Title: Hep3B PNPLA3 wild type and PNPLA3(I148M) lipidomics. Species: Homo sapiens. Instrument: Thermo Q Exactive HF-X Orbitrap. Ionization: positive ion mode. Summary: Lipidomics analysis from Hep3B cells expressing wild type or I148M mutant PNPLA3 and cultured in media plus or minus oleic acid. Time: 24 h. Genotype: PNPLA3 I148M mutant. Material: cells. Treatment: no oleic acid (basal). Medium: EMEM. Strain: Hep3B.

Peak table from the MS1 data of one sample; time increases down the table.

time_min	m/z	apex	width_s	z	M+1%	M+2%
17.07	863.6979	1.3e6	19	1	69	18
17.07	614.6224	5.0e5	4	-	-	-
17.08	1367.9139	3.5e6	5	1	74	32
17.08	1384.9410	1.9e6	5	1	73	33
17.08	654.6384	1.1e6	5	1	51	-
17.10	686.5852	2.3e6	6	1	42	14
17.10	1318.2329	1.5e6	5	1	95	53
17.10	612.6080	1.2e6	5	1	50	-
17.10	1389.8959	9.8e5	6	1	67	35
17.10	780.6262	6.2e5	6	1	55	-
17.10	706.6813	5.4e5	6	-	-	-
17.10	633.5430	5.4e5	5	-	-	-
17.12	876.6872	8.6e5	22	1	66	-
17.12	661.6122	6.1e5	6	-	-	-
17.13	383.3307	1.7e6	6	-	-	-
17.13	1180.8292	1.6e6	6	1	84	28
17.13	824.6138	8.5e5	6	1	50	-
17.21	662.6444	1.6e6	4	1	62	18
17.21	644.6341	1.2e6	6	1	54	30
17.22	624.6284	9.7e5	6	1	43	-
17.22	727.5635	4.9e5	7	-	-	-
17.22	646.6108	4.8e5	4	1	42	-
17.27	844.6792	3.7e6	35	1	55	-
17.27	875.6576	1.2e6	17	-	-	-
17.30	870.6940	3.5e6	16	1	58	16
17.30	776.6528	1.8e6	19	1	63	-
17.30	815.7708	1.1e6	7	-	-	-
17.30	650.6418	7.2e5	5	-	-	-
17.30	214.3677	5.0e5	11	-	-	-
17.31	874.6546	2.4e6	19	-	-	-
17.31	846.6764	1.7e6	20	1	48	-
17.31	878.6611	1.1e6	5	1	72	-
17.31	822.5528	9.7e5	10	-	-	-
17.31	808.9312	9.7e5	10	-	-	-
17.31	1026.9467	8.7e5	6	-	-	-
17.31	823.5692	5.4e5	12	-	-	-
17.31	809.9223	5.1e5	12	-	-	-
17.33	984.9055	5.3e6	4	1	75	27
17.33	1011.9169	4.7e6	6	1	68	30
17.33	989.8612	3.4e6	6	1	71	27
17.33	905.6702	9.6e5	13	1	55	-
17.33	1025.9316	6.3e5	9	-	-	-
17.34	947.9112	5.4e6	7	1	64	21
17.34	853.6891	1.6e6	22	1	30	-
17.34	803.6737	5.5e5	15	-	-	-
17.34	703.5671	4.9e5	9	1	56	-
17.34	406.3290	4.8e5	34	-	-	-
17.36	701.5474	8.0e5	5	-	-	-
17.36	918.6930	5.9e5	16	1	68	-
17.37	1181.8610	2.8e6	5	1	62	24
17.37	815.7898	1.3e6	13	1	57	-
17.37	819.7124	1.1e6	14	1	24	50
17.37	920.7082	7.9e5	18	1	64	-
17.37	668.6545	7.1e5	5	1	45	-
17.37	214.3636	5.1e5	12	-	-	-
17.39	620.6338	3.4e6	5	1	43	12
17.39	852.6843	3.0e6	20	-	-	-
17.39	1186.8150	2.0e6	5	1	70	24
17.39	369.3512	1.2e6	8	1	22	-
17.39	797.6901	9.8e5	10	-	-	-
17.39	384.3255	8.5e5	216	1	31	-
17.39	660.6641	8.4e5	4	1	48	-
17.39	1146.8242	6.7e5	5	1	82	-
17.39	642.6163	6.6e5	5	1	42	-
17.39	816.7732	6.2e5	12	-	-	-
17.39	973.6580	6.1e5	13	-	-	-
17.39	664.6717	5.9e5	4	-	-	-
17.40	674.5826	9.0e5	9	1	58	-
17.40	878.6999	6.5e5	30	1	60	-
17.41	680.6664	1.9e6	6	-	-	-
17.43	828.6464	2.3e6	7	1	50	20
17.44	1129.3167	1.9e6	5	1	93	68
17.44	1128.3148	1.6e6	5	-	-	-
17.44	624.6278	7.2e5	5	1	50	-
17.47	1310.1679	2.3e6	6	1	110	65
17.47	1288.1123	1.8e6	7	1	104	44
17.47	848.6923	6.6e5	8	1	61	-
17.49	826.7131	1.8e6	6	1	51	11
17.49	985.8836	1.3e6	9	-	-	-
17.49	1325.1962	6.8e5	7	1	67	-
17.49	694.6338	6.4e5	6	1	67	-
17.50	1246.1618	2.5e6	6	1	91	39
17.50	818.6622	1.3e6	25	1	55	-
17.50	600.6078	7.0e5	5	1	51	-
17.52	269.2262	1.0e6	10	1	23	-
17.55	995.9106	7.5e5	5	1	67	22
17.58	634.6498	4.5e6	5	1	48	11
17.58	656.6318	1.0e6	5	1	44	-
17.58	678.6877	5.9e5	4	-	-	-
17.59	647.5586	2.2e6	5	1	44	10
17.59	663.5320	5.7e5	5	1	40	-
17.59	607.5662	5.6e5	5	1	42	-
17.61	822.6734	2.2e6	30	-	-	-
17.61	642.6031	1.3e6	5	1	44	-
17.61	369.3365	5.2e5	4	-	-	-
17.61	761.6975	4.8e5	81	-	-	-
17.62	673.5741	1.2e6	5	1	43	-
17.62	662.6440	5.7e5	5	-	-	-
17.64	854.6607	1.7e6	6	1	51	19
17.65	823.6767	1.2e6	32	1	33	-
17.65	786.6379	6.0e5	6	-	-	-
17.67	894.6944	1.9e6	17	1	61	30
17.67	720.6975	1.6e6	6	1	53	14
17.67	816.6504	1.3e6	9	1	60	-
17.67	856.7261	8.7e5	6	1	42	-
17.67	714.6159	6.4e5	6	-	-	-
17.70	725.6088	6.7e5	163	1	25	-
17.70	1104.8212	5.2e5	9	1	97	41
17.72	630.6162	1.5e6	6	1	47	-
17.72	652.6726	8.9e5	5	1	33	-
17.75	638.6471	7.5e5	5	1	46	-
17.81	1030.8050	6.7e5	11	1	73	30
17.81	1056.8203	5.2e5	9	1	57	34
17.84	679.5724	5.3e5	17	1	48	-
17.86	1202.3354	1.2e6	6	1	112	-
17.87	656.6299	3.1e6	6	1	43	-
17.87	678.6871	2.6e6	6	1	49	13
17.87	383.3307	1.1e6	7	-	-	-
17.87	1306.2727	1.0e6	5	1	76	43
17.89	1322.2641	3.2e6	5	1	87	48
17.89	688.6007	3.1e6	6	1	47	15
17.89	614.6234	2.3e6	5	1	57	-
17.89	1300.2827	1.7e6	3	1	89	52
17.89	264.2685	9.2e5	6	-	-	-
17.89	708.6977	6.8e5	6	-	-	-
17.89	1285.2902	5.4e5	3	-	-	-
17.89	812.6534	5.1e5	8	-	-	-
17.90	829.7160	6.6e6	17	1	52	19
17.90	822.7183	2.9e6	4	1	60	20
17.90	660.6652	1.4e6	4	1	50	-
17.90	214.3638	4.8e5	9	-	-	-
17.92	862.7109	2.8e6	5	1	51	-
17.96	812.6799	7.8e5	4	-	-	-
17.98	735.5697	9.6e5	7	1	50	30
17.99	721.5798	7.9e5	6	1	44	-
17.99	839.6993	6.2e5	7	-	-	-
17.99	743.6382	5.0e5	13	1	45	-
18.06	852.6445	9.1e5	7	1	51	-
18.07	676.6600	5.6e5	6	-	-	-
18.07	698.6425	4.9e5	6	1	56	34
18.10	995.9110	1.1e6	7	1	82	29
18.13	914.7231	5.4e5	5	1	53	-
18.15	271.1514	1.3e6	140	-	-	-
18.16	839.6631	2.9e6	6	1	61	20
18.16	622.6498	1.6e6	6	1	49	-
18.16	796.6999	6.0e5	8	1	47	-
18.16	854.6992	5.1e5	32	1	67	-
18.18	795.6285	4.4e6	6	1	58	20
18.18	817.6100	3.0e6	6	1	63	21
18.18	652.6602	1.3e6	6	1	43	-
18.18	833.5842	1.0e6	6	1	44	-
18.18	711.5684	9.3e5	8	1	47	-
18.18	868.6793	8.0e5	5	1	47	-
18.18	940.7385	5.8e5	7	1	67	31
18.21	1388.9595	1.4e6	12	1	83	43
18.23	838.6914	1.2e6	12	1	50	-
18.23	1277.3540	9.1e5	5	1	113	81
18.23	1276.3535	6.6e5	5	-	-	-
18.23	1438.9744	6.1e5	12	1	76	-
18.24	788.6750	6.4e5	12	-	-	-
18.24	864.7637	5.4e5	6	-	-	-
18.29	664.6613	2.5e6	8	-	-	-
18.29	646.6500	1.8e6	8	1	54	28
18.29	938.7807	5.1e5	7	1	91	-
18.32	1414.9741	4.8e6	10	1	85	41
18.32	1419.9281	7.2e5	9	1	73	40
18.34	1464.9901	1.5e6	11	1	97	-
18.34	696.6499	1.3e6	5	1	50	-
18.34	1397.9476	7.2e5	9	1	91	39
18.35	738.6603	1.8e6	20	1	56	23
18.35	712.6444	1.4e6	6	-	-	-
18.35	722.6653	1.1e6	6	1	46	-
18.35	713.6511	1.0e6	10	-	-	-
18.35	727.6190	6.9e5	6	-	-	-
18.35	743.6134	5.6e5	9	1	58	-
18.37	652.6601	1.5e6	5	1	48	-
18.37	890.7227	1.1e6	14	1	81	-
18.39	826.6915	6.1e5	6	1	54	-
18.40	940.7384	4.8e6	5	1	67	-
18.40	945.6942	1.2e6	5	1	62	33
18.40	898.7248	9.1e5	21	1	54	-
18.41	662.6807	1.8e6	4	1	46	14
18.41	865.7106	1.4e6	13	-	-	-
18.41	1423.9625	1.3e6	9	1	85	36
18.41	864.7068	1.2e6	8	-	-	-
18.41	1445.9417	9.6e5	9	1	78	48
18.41	687.5724	5.6e5	8	1	44	-
18.43	1491.0056	1.9e6	13	1	92	-
18.43	971.7097	7.8e5	9	1	83	27
18.43	1032.8203	6.4e5	10	1	67	-
18.44	966.7540	3.7e6	7	1	69	32
18.46	369.3513	2.3e6	8	1	31	-
18.46	1058.8356	1.0e6	7	1	65	25
18.46	737.5833	4.8e5	8	-	-	-
18.47	844.6817	5.9e5	8	-	-	-
18.49	1402.9748	1.0e6	8	1	75	40
18.50	814.6913	3.0e6	6	-	-	-
18.50	887.6886	1.6e6	6	1	61	24
18.50	903.6615	1.3e6	6	1	86	33
18.50	1450.9824	9.9e5	7	-	-	-
18.50	830.6966	8.7e5	29	1	68	-
18.50	909.7439	7.7e5	6	1	69	-
18.50	670.6331	6.5e5	7	1	44	-
18.50	696.6495	5.8e5	6	-	-	-
18.52	992.7696	1.5e6	5	1	72	38
18.52	804.6824	1.4e6	24	1	55	-
18.52	864.7629	5.8e5	14	1	71	-
18.52	819.6462	5.5e5	7	1	53	-
18.52	914.7805	4.8e5	7	1	71	-
18.54	383.3305	4.5e6	6	1	28	-
18.54	1471.9564	6.5e5	10	1	106	69
18.55	1428.9898	1.8e6	10	1	79	37
18.55	367.3356	7.4e5	6	1	36	-
18.55	1350.3719	6.0e5	4	1	130	-
18.57	764.6757	2.6e6	20	1	54	19
18.58	658.6470	1.6e6	5	1	53	-
18.58	680.7026	1.1e6	4	1	53	-
18.58	769.6307	7.9e5	19	1	55	-
18.60	1364.9596	4.9e5	13	1	80	60
18.64	916.7388	3.2e6	5	1	70	-
18.64	921.6944	7.4e5	5	-	-	-
18.65	1390.9746	3.0e6	12	1	81	41
18.65	872.7118	2.8e6	27	1	56	18
18.65	722.7129	2.6e6	4	1	59	18
18.65	846.6957	2.0e6	13	1	51	18
18.65	716.6306	1.2e6	5	-	-	-
18.65	760.6911	8.2e5	180	-	-	-
18.65	1373.9488	5.5e5	14	1	89	34
18.67	942.7543	5.7e6	7	1	76	27
18.67	1455.0055	1.6e6	9	1	89	38
18.67	947.7098	1.1e6	7	1	76	28
18.67	890.7227	8.8e5	8	1	74	-
18.67	1517.0214	8.7e5	9	1	123	-
18.67	642.6547	5.5e5	4	-	-	-
18.67	963.6835	5.5e5	5	1	58	-
18.68	941.8029	7.3e5	19	-	-	-
18.68	384.3244	6.1e5	11	-	-	-
18.70	1400.9666	1.7e6	10	-	-	-
18.71	369.3512	3.3e6	8	1	33	-
18.71	1421.9415	1.2e6	9	1	88	-
18.71	795.6463	9.1e5	18	1	57	-
18.71	737.5833	7.3e5	4	1	47	-
18.71	663.5706	6.4e5	6	1	57	-
18.71	685.5539	5.0e5	6	1	40	-
18.71	277.2159	4.8e5	8	-	-	-
18.73	871.6779	5.1e6	8	1	46	10
18.73	790.6915	3.8e6	11	1	55	-
18.73	887.6515	2.0e6	8	1	57	-
18.73	753.6796	8.1e5	10	-	-	-
18.73	726.6591	7.7e5	5	1	74	-
18.73	730.6148	7.2e5	4	-	-	-
18.73	731.6155	6.3e5	4	1	45	-
18.73	923.7572	4.8e5	5	-	-	-
18.74	845.6624	6.6e6	5	1	45	18
18.74	861.6364	2.1e6	5	1	72	26
18.74	896.7357	1.1e6	5	-	-	-
18.74	1401.9701	7.0e5	11	-	-	-
18.74	495.4404	6.0e5	6	-	-	-
18.76	1399.9638	1.7e6	11	-	-	-
18.76	980.7699	8.1e5	5	1	76	-
18.76	521.4561	4.8e5	9	-	-	-
18.77	752.6758	1.8e6	10	-	-	-
18.77	954.7540	1.3e6	4	1	67	-
18.77	779.6944	1.0e6	19	1	36	-
18.77	1519.0351	6.4e5	21	1	90	-
18.79	1425.9781	3.4e6	10	1	92	47
18.79	1447.9559	1.8e6	9	1	93	60
18.79	967.8189	1.4e6	20	-	-	-
18.79	913.6675	1.2e6	11	1	63	25
18.79	573.4872	6.8e5	14	1	46	-
18.80	1493.0207	4.9e6	10	1	91	-
18.80	367.3355	1.3e6	5	1	31	-
18.83	897.6934	3.3e6	11	1	58	-
18.83	1447.0199	1.1e6	10	-	-	-
18.86	973.7254	1.2e6	6	1	62	-
18.86	858.6930	1.1e6	6	1	52	-
18.86	601.5185	1.1e6	14	1	38	-
18.86	939.6831	7.3e5	11	1	61	35
18.86	828.7084	7.2e5	5	-	-	-
18.86	682.6158	5.2e5	5	-	-	-
18.86	989.6990	4.9e5	5	-	-	-
18.88	923.7091	1.8e6	12	1	73	-
18.88	995.7855	1.5e6	11	1	62	-
18.88	1404.9897	1.1e6	11	1	67	37
18.88	599.5030	7.4e5	12	1	50	-
18.89	947.7098	2.6e6	4	1	65	-
18.89	1473.9720	1.3e6	10	1	105	75
18.89	963.6838	9.6e5	4	1	79	-
18.89	877.8039	4.8e5	55	-	-	-
18.91	1451.9943	2.9e6	8	1	82	40
18.91	778.6913	1.6e6	19	-	-	-
18.91	805.7139	7.5e5	27	1	36	-
18.91	680.6912	5.6e5	4	-	-	-
18.92	854.7234	2.3e6	9	1	58	-
18.92	968.8234	8.3e5	23	-	-	-
18.92	650.6816	5.7e5	5	1	64	-
18.93	1020.8007	5.0e5	15	-	-	-
18.96	1431.0056	2.9e6	9	1	90	43
18.96	892.7907	5.5e5	13	1	72	-
18.98	821.6627	2.5e6	5	1	53	-
18.98	956.7697	1.3e6	8	1	71	28
18.98	896.7109	1.0e6	5	-	-	-
18.98	930.7542	9.2e5	5	1	74	45
18.98	837.6375	7.1e5	5	1	74	-
18.98	942.8072	6.2e5	25	1	84	-
18.99	863.6505	7.9e5	7	1	61	-
18.99	1481.0207	5.2e5	21	-	-	-
18.99	866.7790	5.0e5	15	-	-	-
19.01	1495.0360	4.3e6	16	1	78	-
19.01	790.6918	2.8e6	7	1	61	-
19.01	847.6767	2.5e6	7	1	64	-
19.01	795.6460	6.1e5	5	-	-	-
19.01	898.7563	5.5e5	6	-	-	-
19.02	692.6909	5.6e5	4	-	-	-
19.02	1439.9951	4.9e5	9	-	-	-
19.04	1457.0206	3.4e6	10	1	104	38
19.04	367.3356	2.2e6	5	1	34	-
19.05	798.6650	3.1e6	16	-	-	-
19.05	521.4560	2.8e6	8	1	36	-
19.05	787.6213	2.2e6	8	1	57	29
19.05	813.6358	1.7e6	17	1	64	-
19.07	495.4404	3.0e6	6	1	33	-
19.07	745.6292	2.9e6	4	1	53	-
19.07	822.7168	2.0e6	7	1	64	13
19.07	467.4093	1.5e6	6	1	25	-
19.07	885.6955	1.3e6	7	1	58	-
19.07	848.7331	1.3e6	16	-	-	-
19.07	796.7002	1.3e6	4	1	55	-
19.07	370.3545	9.3e5	11	-	-	-
19.07	808.7389	8.0e5	7	-	-	-
19.07	859.6776	7.3e5	4	-	-	-
19.07	911.7084	7.1e5	12	1	77	-
19.07	901.6677	6.3e5	4	1	40	-
19.07	214.3633	6.3e5	12	-	-	-
19.07	682.6136	5.8e5	4	-	-	-
19.07	834.7536	4.9e5	14	-	-	-
19.08	854.7227	6.1e6	5	1	59	-
19.08	999.7412	2.0e6	5	1	74	36
19.08	1021.7966	1.5e6	6	1	76	35
19.08	804.7107	1.4e6	26	-	-	-
19.08	493.4247	1.4e6	7	1	33	-
19.08	523.4717	1.3e6	6	1	37	-
19.08	1015.7152	9.2e5	5	1	73	-
19.08	1499.4086	8.1e5	4	-	-	-
19.08	1366.9742	6.7e5	14	1	71	-
19.08	802.7647	5.6e5	8	1	66	-
19.10	906.7540	5.4e6	12	1	62	29
19.10	383.3304	1.8e6	6	-	-	-
19.10	520.5085	1.7e6	5	1	46	-
19.10	1423.9602	6.8e5	11	1	101	-
19.10	776.7491	5.9e5	4	-	-	-
19.10	724.6806	5.2e5	5	-	-	-
19.11	973.7254	6.2e6	5	1	74	33
19.11	989.6989	3.0e6	4	1	62	32
19.11	1392.9900	2.0e6	12	1	76	41
19.11	1401.9784	1.3e6	12	-	-	-
19.11	688.6246	1.1e6	14	1	44	-
19.11	1024.7950	1.0e6	4	1	103	-
19.11	778.7623	7.3e5	4	-	-	-
19.13	804.7779	1.0e6	5	1	52	-
19.13	1521.0490	5.6e5	19	1	62	-
19.14	1483.0344	7.1e5	10	1	91	-
19.16	892.7383	5.1e6	6	1	63	-
19.16	823.6781	4.4e6	11	1	60	-
19.16	839.6523	1.5e6	11	1	54	23
19.16	547.4717	1.2e6	14	1	39	-
19.16	1046.8158	1.1e6	6	1	64	-
19.16	874.7484	9.0e5	10	-	-	-
19.16	518.4929	8.6e5	4	-	-	-
19.17	797.6619	5.1e6	17	-	-	-
19.17	1402.9827	1.1e6	12	1	51	-
19.17	849.7365	7.1e5	16	-	-	-
19.17	897.6943	7.0e5	9	-	-	-
19.19	1427.9939	3.4e6	12	1	91	45
19.19	932.7695	2.9e6	7	1	79	-
19.19	1449.9723	1.8e6	11	1	88	-
19.19	889.6674	1.4e6	7	1	70	-
19.19	863.6504	1.0e6	4	1	71	-
19.19	234.0971	9.7e5	135	-	-	-
19.19	799.6685	8.5e5	16	-	-	-
19.19	519.4405	7.3e5	14	1	39	-
19.20	873.6927	4.8e6	7	1	56	-
19.20	847.6774	3.8e6	5	1	55	-
19.20	883.7523	7.7e5	11	-	-	-
19.21	900.7615	5.3e5	21	-	-	-
19.23	762.6000	7.5e5	6	1	55	-
19.24	1454.0091	3.7e6	10	-	-	-
19.24	601.5185	2.0e6	11	1	46	23
19.24	1475.9856	2.0e6	9	1	80	56
19.24	724.6804	1.1e6	4	-	-	-
19.26	441.2991	1.1e6	6	-	-	-
19.26	591.4406	8.2e5	4	-	-	-
19.26	739.5698	8.0e5	13	-	-	-
19.26	698.6650	7.7e5	4	-	-	-
19.27	936.7429	4.2e6	4	1	69	17
19.27	901.6466	3.5e6	5	1	59	23
19.27	664.6959	2.5e6	4	1	43	-
19.27	603.4401	1.5e6	5	1	29	-
19.27	535.3775	1.3e6	5	1	40	-
19.27	1744.4060	1.3e6	3	-	-	-
